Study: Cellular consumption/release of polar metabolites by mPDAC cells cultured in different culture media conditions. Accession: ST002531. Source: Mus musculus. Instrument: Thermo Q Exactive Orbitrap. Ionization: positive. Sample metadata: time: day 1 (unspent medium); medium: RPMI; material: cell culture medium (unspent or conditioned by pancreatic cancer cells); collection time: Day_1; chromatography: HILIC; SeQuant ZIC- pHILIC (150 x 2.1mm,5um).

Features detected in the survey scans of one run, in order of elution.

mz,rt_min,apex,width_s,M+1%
159.621,10.43,1.7e5,24,-
175.091,10.43,1.7e5,12,-
200.165,10.43,1.4e5,8,-
112.087,10.43,1.3e5,45,-
173.116,10.43,1.2e5,18,-
149.337,10.43,1.1e5,20,-
305.147,10.43,1.1e5,8,-
264.963,10.43,1.1e5,27,-
111.505,10.43,9.0e4,9,-
86.032,10.43,8.8e4,9,-
140.854,10.43,8.3e4,15,-
85.224,10.43,7.4e4,11,-
83.752,10.43,7.0e4,8,-
102.055,10.45,4.2e5,13,-
182.132,10.45,4.2e5,13,-
270.139,10.45,4.0e5,12,-
159.563,10.45,3.2e5,18,-
192.025,10.45,2.1e5,14,-
393.212,10.45,2.0e5,7,-
159.623,10.45,1.8e5,12,-
149.058,10.45,1.6e5,13,-
360.173,10.45,1.5e5,20,-
136.064,10.45,1.5e5,8,-
278.124,10.45,1.5e5,55,-
103.087,10.45,1.5e5,31,-
271.439,10.45,1.4e5,8,-
187.108,10.45,1.3e5,56,-
126.055,10.45,1.2e5,44,-
146.713,10.45,1.1e5,25,-
158.093,10.45,9.8e4,28,-
273.147,10.45,9.4e4,14,-
115.618,10.45,9.1e4,13,-
78.099,10.45,8.5e4,9,-
98.002,10.45,8.5e4,15,-
113.241,10.45,8.4e4,21,-
79.115,10.45,8.4e4,14,-
121.251,10.45,8.1e4,24,-
88.810,10.45,7.7e4,9,-
73.611,10.45,6.9e4,14,-
162.613,10.47,5.7e5,14,-
